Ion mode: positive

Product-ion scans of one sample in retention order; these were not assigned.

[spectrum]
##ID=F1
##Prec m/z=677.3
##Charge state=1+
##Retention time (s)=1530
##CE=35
659.2 [100]
645.0 [30]
627.1 [29]
641.3 [16]
559.1 [15]
515.2 [11]
493.5 [10]
654.6 [9]
587.5 [9]
465.3 [8]
576.2 [8]
580.1 [8]
547.8 [6]
546.4 [6]

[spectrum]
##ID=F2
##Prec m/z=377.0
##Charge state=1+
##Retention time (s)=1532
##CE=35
309.0 [100]
308.1 [40]

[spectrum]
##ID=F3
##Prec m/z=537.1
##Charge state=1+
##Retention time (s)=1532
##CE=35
361.1 [100]

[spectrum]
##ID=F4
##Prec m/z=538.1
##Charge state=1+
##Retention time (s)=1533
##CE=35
362.1 [100]
361.1 [87]

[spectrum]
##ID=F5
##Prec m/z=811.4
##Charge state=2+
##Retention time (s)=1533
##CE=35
736.9 [100]
680.5 [44]
788.3 [11]
679.8 [11]
723.0 [11]
1165.6 [10]
666.2 [10]
1222.6 [8]
1066.4 [8]
793.6 [8]
1164.6 [7]
789.0 [6]
737.9 [4]
666.9 [4]

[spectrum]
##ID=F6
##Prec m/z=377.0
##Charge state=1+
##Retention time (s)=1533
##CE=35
309.0 [100]
308.0 [28]

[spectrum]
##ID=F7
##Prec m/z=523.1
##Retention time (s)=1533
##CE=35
347.1 [100]
361.1 [3]

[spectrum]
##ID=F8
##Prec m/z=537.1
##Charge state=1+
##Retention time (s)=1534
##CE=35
361.1 [100]

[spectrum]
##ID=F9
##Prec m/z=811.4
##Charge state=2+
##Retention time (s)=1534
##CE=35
736.9 [100]
680.3 [37]
788.5 [21]
723.0 [17]
666.2 [17]
1165.5 [15]
680.9 [12]
793.6 [9]
1222.5 [7]
1164.7 [7]
1166.6 [6]
737.9 [5]
1066.5 [4]
995.4 [4]

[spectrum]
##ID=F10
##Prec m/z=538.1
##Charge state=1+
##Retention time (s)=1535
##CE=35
361.1 [100]
362.1 [77]

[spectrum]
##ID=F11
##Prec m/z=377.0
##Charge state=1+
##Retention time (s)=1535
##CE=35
309.0 [100]
308.0 [35]

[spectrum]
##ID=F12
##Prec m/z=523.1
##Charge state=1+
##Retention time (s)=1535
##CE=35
347.1 [100]
361.1 [3]

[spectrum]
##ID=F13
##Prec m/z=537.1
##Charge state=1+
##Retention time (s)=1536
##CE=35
361.1 [100]

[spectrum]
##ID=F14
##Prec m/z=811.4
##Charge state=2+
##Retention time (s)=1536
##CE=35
736.8 [100]
680.3 [55]
737.5 [31]
788.5 [23]
722.9 [19]
666.2 [18]
1165.5 [18]
681.0 [15]
1222.6 [10]
794.0 [9]
1164.5 [8]
1066.5 [7]
1166.5 [6]
1221.5 [5]

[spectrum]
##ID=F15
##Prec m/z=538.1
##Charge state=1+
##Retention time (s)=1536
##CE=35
362.1 [100]
361.1 [82]

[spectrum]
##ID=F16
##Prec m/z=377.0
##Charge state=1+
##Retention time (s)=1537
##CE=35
309.0 [100]
308.0 [29]

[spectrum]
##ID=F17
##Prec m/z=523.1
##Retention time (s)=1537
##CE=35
347.1 [100]
361.2 [2]

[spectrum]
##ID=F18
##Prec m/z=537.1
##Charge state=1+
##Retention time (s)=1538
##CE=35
361.1 [100]

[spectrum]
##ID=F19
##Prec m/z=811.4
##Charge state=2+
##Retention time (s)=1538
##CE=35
737.1 [100]
736.4 [77]
680.4 [68]
788.3 [26]
1165.5 [25]
679.8 [22]
722.7 [18]
666.1 [17]
1164.5 [14]
793.8 [13]
1066.5 [11]
1222.5 [9]
788.9 [8]
1166.5 [8]

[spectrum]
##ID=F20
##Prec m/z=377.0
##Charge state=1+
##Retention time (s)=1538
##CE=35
308.9 [100]
307.9 [27]

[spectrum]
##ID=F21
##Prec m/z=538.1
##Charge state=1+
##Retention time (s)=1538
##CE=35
361.1 [100]
362.1 [28]

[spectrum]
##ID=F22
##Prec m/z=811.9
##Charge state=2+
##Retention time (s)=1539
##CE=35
737.2 [100]
680.9 [39]
680.2 [24]
737.9 [16]
788.8 [15]
723.6 [11]
666.7 [10]
1166.6 [10]
1165.6 [10]
794.5 [8]
1223.6 [7]
1066.5 [6]
793.8 [6]
1222.4 [5]

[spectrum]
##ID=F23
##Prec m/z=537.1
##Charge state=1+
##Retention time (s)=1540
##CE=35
361.1 [100]

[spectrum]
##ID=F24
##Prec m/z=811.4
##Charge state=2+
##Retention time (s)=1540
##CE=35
736.9 [100]
680.2 [50]
1165.5 [18]
788.4 [14]
680.9 [14]
722.8 [13]
666.2 [10]
1222.5 [8]
1164.4 [8]
793.4 [8]
1066.6 [7]
737.9 [7]
1166.6 [6]
728.5 [5]

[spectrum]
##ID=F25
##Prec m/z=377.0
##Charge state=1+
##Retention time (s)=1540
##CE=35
309.0 [100]
308.0 [31]

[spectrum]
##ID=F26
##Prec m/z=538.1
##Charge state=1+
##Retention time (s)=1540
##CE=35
362.1 [100]
361.1 [77]

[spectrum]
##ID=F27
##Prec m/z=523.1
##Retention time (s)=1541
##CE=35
347.1 [100]

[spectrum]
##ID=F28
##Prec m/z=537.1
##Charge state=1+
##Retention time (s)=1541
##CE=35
361.1 [100]

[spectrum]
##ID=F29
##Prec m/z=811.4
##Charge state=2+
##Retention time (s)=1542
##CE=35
736.9 [100]
680.3 [58]
1165.5 [13]
788.3 [13]
722.7 [13]
666.2 [12]
793.6 [9]
1164.6 [8]
1222.5 [7]
1166.6 [5]
1066.4 [5]
728.1 [5]
723.5 [5]
789.0 [4]

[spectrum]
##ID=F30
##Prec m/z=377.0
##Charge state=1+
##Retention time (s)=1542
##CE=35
309.0 [100]
308.0 [31]
